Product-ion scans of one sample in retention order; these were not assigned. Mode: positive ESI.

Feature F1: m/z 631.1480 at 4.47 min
ProductMz | relative abundance
----- | -----
71.054 | 0.39
125.071 | 0.47
127.089 | 0.37
141.022 | 0.62
177.098 | 0.45
325.151 | 0.44
331.094 | 0.54
331.111 | 1.00
359.135 | 0.42
375.146 | 0.55
389.284 | 0.66
396.221 | 0.37
429.171 | 0.47
443.299 | 0.39
460.230 | 0.49
476.228 | 0.92
505.167 | 0.49
537.791 | 0.50
614.292 | 0.57
614.320 | 0.65
614.350 | 0.47
615.339 | 0.42

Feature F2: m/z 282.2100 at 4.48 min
ProductMz | relative abundance
----- | -----
107.086 | 0.04
121.104 | 0.03
123.083 | 0.06
124.112 | 0.12
125.096 | 0.11
164.147 | 0.04
166.161 | 0.07
182.152 | 0.03
206.190 | 0.08
224.202 | 0.13
264.233 | 1.00
265.235 | 0.15

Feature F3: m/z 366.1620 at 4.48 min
ProductMz | relative abundance
----- | -----
105.035 | 0.31
108.046 | 0.13
110.094 | 0.06
112.113 | 0.31
126.055 | 1.00
127.040 | 0.06
135.085 | 0.05
138.097 | 0.07
190.124 | 0.05
207.105 | 0.06
208.135 | 0.66
209.132 | 0.05
226.143 | 0.05
249.079 | 0.14
309.129 | 0.09
330.170 | 0.18
331.168 | 0.05
331.185 | 0.07
348.180 | 0.33
348.228 | 0.11
349.187 | 0.10
366.163 | 0.08

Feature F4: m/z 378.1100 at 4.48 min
ProductMz | relative abundance
----- | -----
107.050 | 0.03
112.112 | 0.07
135.081 | 0.31
195.049 | 0.04
223.078 | 0.04
224.089 | 0.06
238.097 | 0.03
241.086 | 1.00
242.089 | 0.10
242.099 | 0.05
255.098 | 0.03
256.110 | 0.57
257.063 | 0.14
257.111 | 0.04
291.161 | 0.04
360.251 | 0.04
361.253 | 0.03

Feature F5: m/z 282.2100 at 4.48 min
ProductMz | relative abundance
----- | -----
112.111 | 0.03
123.080 | 0.04
124.112 | 0.10
125.096 | 0.06
125.104 | 0.04
140.144 | 0.04
166.158 | 0.03
206.192 | 0.10
224.202 | 0.10
264.232 | 1.00
265.236 | 0.12

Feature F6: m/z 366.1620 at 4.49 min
ProductMz | relative abundance
----- | -----
105.030 | 0.07
105.036 | 0.24
108.047 | 0.17
108.079 | 0.06
109.037 | 0.04
112.113 | 0.28
122.060 | 0.04
123.084 | 0.09
126.056 | 1.00
135.080 | 0.05
144.065 | 0.04
149.099 | 0.04
208.134 | 0.81
209.139 | 0.08
249.076 | 0.09
330.172 | 0.30
330.189 | 0.05
331.180 | 0.05
348.182 | 0.38
348.226 | 0.05
348.250 | 0.07
349.168 | 0.05

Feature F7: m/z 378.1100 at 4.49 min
ProductMz | relative abundance
----- | -----
107.050 | 0.03
112.112 | 0.03
135.080 | 0.25
136.085 | 0.04
195.050 | 0.06
223.078 | 0.05
224.083 | 0.05
241.086 | 1.00
242.090 | 0.12
256.110 | 0.43
257.057 | 0.06
257.069 | 0.10
257.112 | 0.05
360.255 | 0.03

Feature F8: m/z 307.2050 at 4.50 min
ProductMz | relative abundance
----- | -----
95.059 | 0.12
97.068 | 0.10
107.084 | 0.14
112.112 | 0.13
113.060 | 0.10
122.101 | 0.16
123.082 | 0.24
125.071 | 0.35
143.079 | 0.22
143.087 | 0.21
167.106 | 0.14
190.125 | 0.10
202.161 | 0.11
207.148 | 0.15
208.136 | 0.21
210.153 | 0.26
225.161 | 1.00
226.167 | 0.31
248.198 | 0.29
289.202 | 0.13
290.213 | 0.15
307.205 | 0.12

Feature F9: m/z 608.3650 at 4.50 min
ProductMz | relative abundance
----- | -----
89.061 | 0.35
131.071 | 0.04
131.078 | 0.03
133.087 | 1.00
175.096 | 0.04
177.112 | 0.28
216.099 | 0.04
221.141 | 0.07
265.162 | 0.03
301.072 | 0.54
463.124 | 0.13
591.360 | 0.12
608.358 | 0.06

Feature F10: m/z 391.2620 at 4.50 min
ProductMz | relative abundance
----- | -----
98.097 | 0.63
109.067 | 0.47
111.048 | 0.46
112.112 | 0.44
119.085 | 0.14
149.097 | 0.54
151.118 | 0.19
168.122 | 0.15
195.101 | 0.97
201.132 | 0.14
220.142 | 0.17
263.178 | 0.17
292.168 | 0.15
292.193 | 1.00
293.195 | 0.16
310.162 | 0.15
346.217 | 0.19
356.225 | 0.15
373.215 | 0.19
374.209 | 0.17
374.246 | 0.40
391.262 | 0.91

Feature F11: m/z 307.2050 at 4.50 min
ProductMz | relative abundance
----- | -----
107.087 | 0.35
109.066 | 0.20
121.100 | 0.18
122.094 | 0.22
122.100 | 0.24
123.079 | 0.37
125.073 | 0.42
143.082 | 0.57
143.091 | 0.38
145.105 | 0.20
149.097 | 0.19
167.108 | 0.20
190.124 | 0.23
207.151 | 0.23
208.135 | 0.29
210.151 | 0.40
225.161 | 1.00
229.093 | 0.18
248.200 | 0.24
289.194 | 0.25
290.176 | 0.18
290.207 | 0.32

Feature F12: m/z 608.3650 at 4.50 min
ProductMz | relative abundance
----- | -----
87.044 | 0.05
89.060 | 0.47
131.072 | 0.05
133.086 | 1.00
177.112 | 0.31
221.140 | 0.07
301.072 | 0.28
463.128 | 0.08
591.360 | 0.12
608.367 | 0.14

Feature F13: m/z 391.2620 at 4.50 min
ProductMz | relative abundance
----- | -----
98.095 | 0.33
109.067 | 0.53
112.114 | 0.52
122.098 | 0.29
123.088 | 0.28
136.079 | 0.28
149.102 | 0.42
192.116 | 0.34
195.101 | 1.00
195.109 | 0.32
206.125 | 0.34
219.148 | 0.49
262.182 | 0.30
264.162 | 0.39
273.168 | 0.36
292.193 | 0.87
293.196 | 0.42
351.139 | 0.37
374.219 | 0.49
374.239 | 0.91
374.252 | 0.54
374.279 | 0.58

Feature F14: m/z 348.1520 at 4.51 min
ProductMz | relative abundance
----- | -----
96.083 | 0.27
98.059 | 0.18
105.033 | 0.59
105.040 | 0.36
108.045 | 0.21
109.030 | 0.20
110.072 | 0.18
112.114 | 0.17
123.081 | 0.26
126.051 | 0.42
126.058 | 1.00
150.096 | 0.21
188.107 | 0.17
208.134 | 0.87
249.159 | 0.19
266.148 | 0.39
266.176 | 0.46
303.148 | 0.23
307.155 | 0.17
330.176 | 0.18
330.208 | 0.52
331.237 | 0.19

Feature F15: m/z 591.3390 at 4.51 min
ProductMz | relative abundance
----- | -----
89.060 | 0.76
89.067 | 0.11
131.076 | 0.06
133.087 | 1.00
177.088 | 0.04
177.113 | 0.27
178.115 | 0.06
221.138 | 0.07
243.185 | 0.05
281.144 | 0.07
317.151 | 0.04
331.204 | 0.05
347.185 | 0.06
419.333 | 0.05
502.219 | 0.04
503.310 | 0.04
556.162 | 0.05
573.289 | 0.04
573.305 | 0.06
573.326 | 0.04
574.302 | 0.08
575.301 | 0.04

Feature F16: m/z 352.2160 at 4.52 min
ProductMz | relative abundance
----- | -----
107.085 | 0.07
109.063 | 0.09
112.115 | 1.00
113.060 | 0.07
123.086 | 0.17
134.106 | 0.08
135.081 | 0.10
147.111 | 0.09
175.119 | 0.08
202.091 | 0.09
207.107 | 0.08
218.083 | 0.13
224.135 | 0.15
251.171 | 0.09
265.144 | 0.11
295.113 | 0.07
295.152 | 0.16
309.182 | 0.08
334.224 | 0.08
334.241 | 0.08
335.151 | 0.10
335.236 | 0.11

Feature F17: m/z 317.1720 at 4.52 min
ProductMz | relative abundance
----- | -----
69.070 | 0.51
83.087 | 0.33
91.054 | 0.32
105.034 | 0.60
105.043 | 0.36
121.091 | 0.40
122.096 | 0.44
130.074 | 0.43
146.098 | 0.42
148.113 | 0.37
150.089 | 0.41
161.097 | 0.36
174.093 | 0.34
178.128 | 0.44
181.091 | 0.36
235.149 | 0.46
236.149 | 0.33
236.173 | 0.31
241.117 | 0.31
255.201 | 0.40
300.195 | 1.00
300.205 | 0.33

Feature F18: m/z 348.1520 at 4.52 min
ProductMz | relative abundance
----- | -----
96.083 | 0.11
97.036 | 0.10
98.060 | 0.12
105.034 | 0.26
108.043 | 0.22
112.112 | 0.16
126.056 | 1.00
134.095 | 0.09
136.078 | 0.09
178.159 | 0.09
205.082 | 0.10
208.134 | 0.34
208.142 | 0.15
209.140 | 0.12
248.128 | 0.09
266.179 | 0.18
267.175 | 0.11
302.127 | 0.18
302.140 | 0.11
307.150 | 0.09
312.200 | 0.10
330.207 | 0.28

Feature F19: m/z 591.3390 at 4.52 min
ProductMz | relative abundance
----- | -----
87.050 | 0.03
89.060 | 0.54
131.069 | 0.04
133.086 | 1.00
177.112 | 0.28
178.119 | 0.05
249.151 | 0.05
262.152 | 0.04
328.185 | 0.04
332.164 | 0.05
352.220 | 0.05
370.711 | 0.04
385.180 | 0.05
396.214 | 0.06
402.121 | 0.04
488.262 | 0.04
538.308 | 0.05
546.278 | 0.04
556.233 | 0.05
573.270 | 0.04
574.263 | 0.04
591.340 | 0.19

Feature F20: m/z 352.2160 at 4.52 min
ProductMz | relative abundance
----- | -----
107.088 | 0.08
109.062 | 0.08
112.112 | 1.00
123.083 | 0.20
126.054 | 0.12
136.080 | 0.10
163.075 | 0.08
166.090 | 0.09
177.095 | 0.09
190.085 | 0.09
195.104 | 0.12
224.129 | 0.09
231.119 | 0.12
235.160 | 0.10
251.166 | 0.12
293.142 | 0.09
295.116 | 0.12
295.156 | 0.30
317.232 | 0.12
334.203 | 0.08
334.248 | 0.19
335.235 | 0.10

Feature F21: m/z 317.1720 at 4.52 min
ProductMz | relative abundance
----- | -----
69.074 | 0.36
93.072 | 0.29
105.033 | 1.00
112.114 | 0.65
121.084 | 0.31
122.094 | 0.34
123.088 | 0.53
158.095 | 0.29
160.071 | 0.36
162.124 | 0.31
164.107 | 0.35
175.127 | 0.44
178.124 | 0.62
202.172 | 0.28
218.115 | 0.35
236.126 | 0.31
236.162 | 0.44
242.159 | 0.48
258.185 | 0.29
272.199 | 0.30
288.155 | 0.32
300.202 | 0.73

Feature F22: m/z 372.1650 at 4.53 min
ProductMz | relative abundance
----- | -----
122.097 | 0.07
132.082 | 0.30
136.076 | 1.00
137.078 | 0.05
174.093 | 0.07
178.087 | 0.43
191.119 | 0.13
237.125 | 0.09
257.165 | 0.18
267.150 | 0.03
269.165 | 0.13
283.188 | 0.04

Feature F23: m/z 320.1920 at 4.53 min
ProductMz | relative abundance
----- | -----
112.113 | 0.13
123.081 | 0.17
134.099 | 0.15
135.080 | 0.09
135.110 | 0.09
137.101 | 0.10
148.120 | 0.10
149.122 | 0.09
152.145 | 1.00
160.112 | 0.10
193.053 | 0.09
216.174 | 0.29
221.183 | 0.09
230.189 | 0.41
231.196 | 0.21
232.211 | 0.16
239.147 | 0.09
274.218 | 0.24
279.119 | 0.09
302.220 | 0.22
303.211 | 0.15
320.188 | 0.11

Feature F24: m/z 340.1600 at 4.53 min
ProductMz | relative abundance
----- | -----
112.113 | 0.18
121.101 | 0.04
123.082 | 0.05
135.082 | 0.16
212.108 | 1.00
213.114 | 0.12
240.101 | 0.11
258.114 | 0.22

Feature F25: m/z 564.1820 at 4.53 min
ProductMz | relative abundance
----- | -----
135.081 | 1.00
136.083 | 0.06
136.093 | 0.05
195.052 | 0.14
221.067 | 0.15
241.088 | 0.18
255.104 | 0.04
256.110 | 0.51
257.065 | 0.15
257.115 | 0.07
289.090 | 0.17
315.107 | 0.10
324.091 | 0.53
325.092 | 0.07
332.133 | 0.34
333.135 | 0.06
418.135 | 0.12
419.140 | 0.04
435.160 | 0.22
489.169 | 0.14
490.168 | 0.04
490.189 | 0.04

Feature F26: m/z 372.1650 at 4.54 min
ProductMz | relative abundance
----- | -----
108.083 | 0.03
122.096 | 0.04
132.081 | 0.33
136.076 | 1.00
137.077 | 0.04
174.093 | 0.08
178.087 | 0.45
179.089 | 0.05
191.119 | 0.15
220.097 | 0.05
237.123 | 0.10
239.129 | 0.03
257.166 | 0.18
258.171 | 0.03
267.151 | 0.04
269.165 | 0.12
283.185 | 0.05
355.168 | 0.04

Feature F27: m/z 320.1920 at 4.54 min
ProductMz | relative abundance
----- | -----
107.088 | 0.16
112.114 | 0.20
119.085 | 0.15
120.082 | 0.17
121.103 | 0.15
134.098 | 0.21
135.102 | 0.17
148.113 | 0.33
152.142 | 1.00
152.153 | 0.28
175.121 | 0.15
193.138 | 0.15
216.175 | 0.24
216.185 | 0.19
230.191 | 0.47
231.197 | 0.35
232.201 | 0.23
232.211 | 0.28
258.222 | 0.17
274.213 | 0.24
274.224 | 0.26
302.213 | 0.24

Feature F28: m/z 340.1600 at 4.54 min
ProductMz | relative abundance
----- | -----
112.111 | 0.20
112.121 | 0.03
123.082 | 0.05
135.079 | 0.11
135.086 | 0.09
212.108 | 1.00
213.108 | 0.10
230.120 | 0.06
240.098 | 0.07
240.110 | 0.08
258.115 | 0.25
295.164 | 0.03

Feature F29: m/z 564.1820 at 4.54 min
ProductMz | relative abundance
----- | -----
107.050 | 0.05
135.081 | 1.00
136.084 | 0.07
195.047 | 0.11
221.064 | 0.16
241.086 | 0.14
255.105 | 0.04
256.111 | 0.38
257.062 | 0.13
257.118 | 0.04
289.092 | 0.20
290.096 | 0.05
315.104 | 0.04
315.118 | 0.04
324.090 | 0.59
325.100 | 0.04
332.132 | 0.30
333.141 | 0.07
418.130 | 0.07
435.155 | 0.16
435.172 | 0.05
489.171 | 0.14

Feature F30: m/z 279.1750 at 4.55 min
ProductMz | relative abundance
----- | -----
95.058 | 0.06
95.066 | 0.06
109.075 | 0.07
109.083 | 0.08
112.082 | 0.04
122.095 | 0.04
123.093 | 1.00
124.098 | 0.04
130.065 | 0.14
130.075 | 0.08
133.104 | 0.04
137.108 | 0.04
151.126 | 0.16
173.049 | 0.06
179.118 | 0.80
180.112 | 0.05
193.050 | 0.04
197.128 | 0.10
201.047 | 0.66
202.047 | 0.09
261.197 | 0.09
262.182 | 0.09

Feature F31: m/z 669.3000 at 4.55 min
ProductMz | relative abundance
----- | -----
120.081 | 0.27
121.090 | 0.03
146.061 | 0.20
149.098 | 0.07
192.135 | 0.06
192.144 | 0.08
220.134 | 0.59
221.135 | 0.04
251.104 | 1.00
252.106 | 0.13
470.230 | 0.39
471.235 | 0.10
669.304 | 0.04

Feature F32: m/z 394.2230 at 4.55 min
ProductMz | relative abundance
----- | -----
109.082 | 0.26
112.111 | 1.00
114.057 | 0.28
123.081 | 0.53
124.114 | 0.28
136.077 | 0.38
138.066 | 0.30
180.143 | 0.41
192.141 | 0.28
204.141 | 0.28
237.114 | 0.37
284.187 | 0.28
293.177 | 0.48
307.147 | 0.43
307.188 | 0.53
337.173 | 0.27
376.241 | 0.45
376.261 | 0.28
377.193 | 0.46
377.250 | 0.79
377.291 | 0.31
394.219 | 0.82

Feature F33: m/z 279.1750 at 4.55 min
ProductMz | relative abundance
----- | -----
84.086 | 0.03
95.060 | 0.03
109.076 | 0.06
109.082 | 0.04
121.082 | 0.03
123.091 | 0.39
130.063 | 0.06
151.124 | 0.13
152.108 | 0.04
164.104 | 0.04
175.115 | 0.03
179.119 | 0.52
180.119 | 0.04
197.135 | 0.13
201.048 | 1.00
202.053 | 0.05
261.196 | 0.06
262.183 | 0.09

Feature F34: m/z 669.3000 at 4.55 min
ProductMz | relative abundance
----- | -----
120.080 | 0.24
120.087 | 0.09
146.058 | 0.13
146.067 | 0.07
192.139 | 0.19
220.135 | 0.56
233.092 | 0.04
251.103 | 1.00
252.113 | 0.07
365.190 | 0.04
470.228 | 0.36
471.230 | 0.12

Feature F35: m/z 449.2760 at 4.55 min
ProductMz | relative abundance
----- | -----
109.065 | 0.33
112.112 | 0.91
113.070 | 0.40
136.082 | 0.33
138.101 | 0.32
148.116 | 0.29
179.038 | 0.99
260.128 | 0.32
304.198 | 0.35
317.136 | 0.34
327.165 | 0.39
330.150 | 0.30
349.160 | 0.30
350.198 | 0.34
414.269 | 0.37
431.246 | 0.34
431.262 | 0.45
431.303 | 0.31
432.238 | 0.42
432.290 | 0.57
440.212 | 0.40
449.276 | 1.00

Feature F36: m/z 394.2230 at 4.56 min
ProductMz | relative abundance
----- | -----
97.068 | 0.45
112.109 | 0.86
112.117 | 0.86
115.076 | 0.53
123.082 | 0.87
156.106 | 0.43
163.110 | 0.49
180.141 | 0.41
220.146 | 0.58
293.165 | 0.54
295.168 | 0.41
296.193 | 0.85
307.155 | 0.63
307.195 | 0.47
333.205 | 0.46
358.236 | 0.46
376.246 | 0.94
377.144 | 0.47
377.164 | 0.51
377.188 | 0.42
377.247 | 0.70
394.227 | 1.00

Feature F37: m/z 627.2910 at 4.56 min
ProductMz | relative abundance
----- | -----
120.081 | 0.29
146.059 | 0.08
180.140 | 0.04
203.085 | 0.04
208.133 | 0.17
221.092 | 1.00
222.098 | 0.10
226.145 | 0.06
327.209 | 0.04
428.217 | 0.04
446.232 | 0.11

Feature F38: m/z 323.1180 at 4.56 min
ProductMz | relative abundance
----- | -----
95.053 | 0.33
105.069 | 0.41
112.111 | 0.66
114.058 | 0.33
118.053 | 0.31
123.085 | 0.93
135.082 | 0.31
163.056 | 0.38
193.096 | 0.32
195.072 | 0.36
212.103 | 0.33
220.110 | 0.38
235.126 | 0.47
235.139 | 0.73
242.133 | 0.55
265.107 | 0.50
265.153 | 1.00
277.142 | 0.66
288.195 | 0.42
305.230 | 0.85
306.151 | 0.32
306.214 | 0.67

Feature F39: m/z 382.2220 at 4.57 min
ProductMz | relative abundance
----- | -----
104.109 | 0.24
107.086 | 0.26
109.068 | 0.36
112.110 | 1.00
112.116 | 0.80
119.091 | 0.22
123.081 | 0.49
123.090 | 0.39
151.108 | 0.17
152.120 | 0.20
154.119 | 0.19
167.114 | 0.25
173.135 | 0.21
209.121 | 0.18
337.200 | 0.23
364.195 | 0.19
364.231 | 0.17
364.250 | 0.54
365.194 | 0.19
365.225 | 0.20
365.248 | 0.23
382.222 | 0.81

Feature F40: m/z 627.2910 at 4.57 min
ProductMz | relative abundance
----- | -----
120.081 | 0.21
146.062 | 0.09
180.138 | 0.04
203.082 | 0.03
208.135 | 0.18
221.092 | 1.00
222.096 | 0.07
226.143 | 0.04
327.208 | 0.04
353.185 | 0.04
428.218 | 0.06
446.228 | 0.12

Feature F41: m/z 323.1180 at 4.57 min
ProductMz | relative abundance
----- | -----
109.064 | 0.22
112.113 | 0.95
123.081 | 0.41
147.120 | 0.31
150.062 | 0.22
153.095 | 0.30
164.102 | 0.25
165.093 | 0.30
168.099 | 0.21
217.120 | 0.22
223.149 | 0.23
235.134 | 0.68
261.146 | 0.49
265.138 | 0.37
265.155 | 0.33
277.149 | 0.38
288.198 | 0.35
305.139 | 0.30
305.226 | 0.50
306.208 | 1.00
306.239 | 0.30
307.159 | 0.21

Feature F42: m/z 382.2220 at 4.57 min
ProductMz | relative abundance
----- | -----
104.117 | 0.19
112.111 | 0.77
112.118 | 0.58
113.064 | 0.21
113.122 | 0.29
119.089 | 0.19
123.080 | 0.21
133.109 | 0.32
145.104 | 0.25
149.100 | 0.18
159.116 | 0.19
166.126 | 0.24
176.107 | 0.31
184.076 | 0.21
190.123 | 0.30
244.152 | 0.33
325.169 | 0.23
364.233 | 0.27
364.252 | 1.00
364.273 | 0.24
365.192 | 0.34
365.209 | 0.25

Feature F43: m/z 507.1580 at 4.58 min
ProductMz | relative abundance
----- | -----
135.081 | 0.19
195.049 | 0.04
221.064 | 0.03
241.086 | 0.32
242.091 | 0.05
255.100 | 0.05
256.110 | 1.00
257.064 | 0.31
257.112 | 0.12
289.090 | 0.53
290.094 | 0.07
361.109 | 0.24
378.138 | 0.08

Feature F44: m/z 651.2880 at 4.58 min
ProductMz | relative abundance
----- | -----
120.082 | 0.41
146.060 | 0.23
149.094 | 0.03
192.139 | 0.17
192.152 | 0.04
220.134 | 0.61
221.137 | 0.06
233.094 | 0.04
251.104 | 1.00
252.113 | 0.08
470.232 | 0.24
471.234 | 0.04

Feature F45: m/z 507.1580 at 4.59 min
ProductMz | relative abundance
----- | -----
135.081 | 0.24
195.051 | 0.04
221.064 | 0.03
241.086 | 0.33
242.091 | 0.04
255.101 | 0.03
256.109 | 1.00
257.064 | 0.30
257.113 | 0.12
289.089 | 0.55
290.093 | 0.08
361.111 | 0.24
362.114 | 0.04
378.134 | 0.08
378.149 | 0.04

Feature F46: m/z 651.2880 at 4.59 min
ProductMz | relative abundance
----- | -----
120.080 | 0.33
120.088 | 0.14
146.055 | 0.10
146.064 | 0.24
149.101 | 0.04
192.141 | 0.25
220.135 | 0.63
221.142 | 0.03
233.092 | 0.03
251.103 | 1.00
252.107 | 0.06
470.229 | 0.27
470.256 | 0.03
471.235 | 0.04
634.316 | 0.04

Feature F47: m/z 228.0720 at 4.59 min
ProductMz | relative abundance
----- | -----
167.074 | 0.04
181.088 | 0.04
186.092 | 0.04
210.092 | 1.00
211.096 | 0.12

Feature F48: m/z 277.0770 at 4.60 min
ProductMz | relative abundance
----- | -----
93.033 | 0.05
111.083 | 0.04
121.029 | 1.00
122.033 | 0.06
123.048 | 0.11
134.098 | 0.08
135.084 | 0.14
143.088 | 0.05
145.065 | 0.05
149.100 | 0.11
159.086 | 0.06
161.096 | 0.10
171.082 | 0.25
171.091 | 0.05
189.091 | 0.23
190.095 | 0.06
195.111 | 0.11
195.123 | 0.07
196.134 | 0.05
217.089 | 0.08
259.183 | 0.05
260.168 | 0.06

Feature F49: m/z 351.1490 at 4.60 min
ProductMz | relative abundance
----- | -----
112.113 | 1.00
123.077 | 0.23
123.085 | 0.36
136.100 | 0.23
161.095 | 0.18
193.082 | 0.71
223.096 | 0.18
249.144 | 0.46
263.165 | 0.25
270.171 | 0.19
289.187 | 0.31
292.181 | 0.19
293.138 | 0.25
311.154 | 0.17
333.169 | 0.48
333.210 | 0.18
333.225 | 0.21
333.239 | 0.29
334.153 | 0.20
334.208 | 0.17
334.227 | 0.19
334.239 | 0.26

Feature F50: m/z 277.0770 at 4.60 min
ProductMz | relative abundance
----- | -----
115.062 | 0.04
121.030 | 1.00
122.035 | 0.07
123.045 | 0.09
131.050 | 0.05
132.085 | 0.04
134.097 | 0.07
135.080 | 0.13
148.110 | 0.04
149.104 | 0.05
157.101 | 0.04
161.090 | 0.05
171.077 | 0.08
171.088 | 0.10
185.097 | 0.04
189.092 | 0.25
195.113 | 0.08
195.123 | 0.04
199.078 | 0.05
213.091 | 0.04
260.169 | 0.05
260.199 | 0.05

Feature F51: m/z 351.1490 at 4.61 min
ProductMz | relative abundance
----- | -----
108.086 | 0.16
112.112 | 0.77
121.101 | 0.27
123.080 | 0.55
134.100 | 0.17
139.074 | 0.20
149.115 | 0.16
165.097 | 0.18
177.098 | 0.37
179.066 | 0.34
193.085 | 1.00
194.087 | 0.18
223.095 | 0.40
237.106 | 0.15
249.146 | 0.96
263.150 | 0.16
289.174 | 0.46
293.138 | 0.27
333.167 | 0.45
333.211 | 0.20
333.228 | 0.18
334.237 | 0.29

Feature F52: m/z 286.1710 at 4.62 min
ProductMz | relative abundance
----- | -----
72.046 | 0.18
90.053 | 0.17
97.067 | 0.15
112.112 | 0.61
112.120 | 0.21
134.102 | 0.12
146.088 | 0.17
147.103 | 0.17
159.093 | 0.22
160.111 | 0.15
172.134 | 1.00
173.137 | 0.18
184.134 | 0.11
185.075 | 0.12
187.081 | 0.12
204.143 | 0.30
205.094 | 0.20
205.101 | 0.36
205.112 | 0.22
211.052 | 0.27
230.111 | 0.16
271.104 | 0.16

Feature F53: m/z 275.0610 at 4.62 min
ProductMz | relative abundance
----- | -----
107.049 | 0.24
109.102 | 0.24
121.028 | 0.66
121.034 | 0.26
134.097 | 0.32
135.059 | 0.19
159.077 | 0.18
159.086 | 0.27
160.111 | 0.23
161.101 | 0.21
169.067 | 0.20
183.086 | 0.19
187.076 | 0.86
187.091 | 0.18
193.137 | 1.00
194.121 | 0.32
194.142 | 0.22
194.159 | 0.22
211.071 | 0.18
258.183 | 0.23
259.059 | 0.24
260.071 | 0.36

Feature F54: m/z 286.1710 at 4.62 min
ProductMz | relative abundance
----- | -----
69.071 | 0.36
83.083 | 0.23
95.088 | 0.27
97.071 | 0.40
107.085 | 0.33
112.116 | 1.00
134.096 | 0.23
146.099 | 0.22
157.107 | 0.34
161.101 | 0.23
162.098 | 0.21
172.133 | 0.52
187.087 | 0.35
187.125 | 0.25
188.101 | 0.42
189.113 | 0.31
197.109 | 0.61
198.122 | 0.32
204.098 | 0.22
204.138 | 0.31
205.101 | 0.64
227.160 | 0.21

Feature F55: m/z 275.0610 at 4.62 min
ProductMz | relative abundance
----- | -----
91.055 | 0.35
96.082 | 0.31
108.087 | 0.29
109.080 | 0.23
121.028 | 0.46
121.079 | 0.40
121.089 | 0.28
134.098 | 0.48
135.124 | 0.25
136.112 | 0.28
145.107 | 0.25
150.098 | 0.25
150.131 | 0.49
160.116 | 0.25
161.111 | 0.61
176.105 | 0.25
193.137 | 1.00
194.114 | 0.33
194.150 | 0.43
194.163 | 0.56
201.092 | 0.29
230.193 | 0.32

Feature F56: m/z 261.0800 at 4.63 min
ProductMz | relative abundance
----- | -----
81.050 | 0.26
95.060 | 0.25
105.071 | 0.40
132.081 | 0.52
135.094 | 0.25
145.102 | 0.27
146.095 | 0.34
148.115 | 0.68
150.092 | 0.24
151.125 | 0.25
151.131 | 0.25
158.100 | 0.34
159.110 | 0.37
161.112 | 0.27
172.118 | 0.24
173.105 | 0.25
174.129 | 0.52
179.118 | 1.00
188.149 | 0.32
203.156 | 0.27
226.126 | 0.26
244.174 | 0.24

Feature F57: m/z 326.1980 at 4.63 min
ProductMz | relative abundance
----- | -----
89.061 | 0.06
97.067 | 0.10
112.113 | 1.00
115.077 | 0.11
121.102 | 0.09
123.080 | 0.07
123.125 | 0.07
131.088 | 0.07
139.078 | 0.12
149.105 | 0.07
153.097 | 0.08
171.116 | 0.06
179.109 | 0.08
207.063 | 0.08
211.123 | 0.07
244.138 | 0.11
245.131 | 0.16
245.162 | 0.08
246.122 | 0.08
280.226 | 0.13
281.230 | 0.06
308.258 | 0.09

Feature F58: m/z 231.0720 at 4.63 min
ProductMz | relative abundance
----- | -----
107.050 | 0.14
127.054 | 0.11
128.063 | 0.13
129.073 | 0.11
131.049 | 0.11
133.066 | 0.15
144.054 | 0.12
144.063 | 0.16
145.066 | 0.33
157.066 | 0.65
158.074 | 0.49
159.083 | 0.11
161.099 | 0.28
170.074 | 0.23
171.080 | 0.72
172.086 | 0.31
172.094 | 0.10
173.096 | 0.42
174.068 | 0.19
185.101 | 0.17
189.092 | 1.00
198.074 | 0.11

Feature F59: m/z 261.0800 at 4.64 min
ProductMz | relative abundance
----- | -----
109.078 | 0.27
109.105 | 0.33
115.060 | 0.35
121.075 | 0.63
130.065 | 0.30
133.100 | 0.26
134.095 | 0.26
146.099 | 0.38
148.110 | 0.32
148.117 | 0.39
151.124 | 0.73
159.106 | 0.55
160.114 | 0.26
161.107 | 0.76
162.116 | 0.39
173.093 | 0.26
174.135 | 0.44
179.119 | 1.00
180.142 | 0.43
188.120 | 0.31
202.166 | 0.28
216.177 | 0.37

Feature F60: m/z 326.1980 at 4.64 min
ProductMz | relative abundance
----- | -----
95.086 | 0.09
107.084 | 0.15
107.091 | 0.10
111.079 | 0.09
112.113 | 1.00
113.116 | 0.11
119.088 | 0.11
120.081 | 0.16
123.083 | 0.10
125.098 | 0.13
133.112 | 0.12
146.104 | 0.09
153.055 | 0.11
172.111 | 0.10
198.159 | 0.15
208.138 | 0.11
211.094 | 0.10
252.156 | 0.12
254.102 | 0.09
266.216 | 0.08
280.231 | 0.20
326.202 | 0.33

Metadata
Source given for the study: cover crops
Preparation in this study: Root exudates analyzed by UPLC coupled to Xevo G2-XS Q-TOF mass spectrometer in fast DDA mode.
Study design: Root exudates of about 19 cover crop species were profiled by untapped LC-MS/MS in data-dependent acquisition mode. Each species has about three replicates, alongside pooled QC and blank samples. The design supports comparing exudate profiles between species.
Material: root exudate
Title: CoverCrop RootExudates LCMS/MS DDA
Keywords: cover crops
Repository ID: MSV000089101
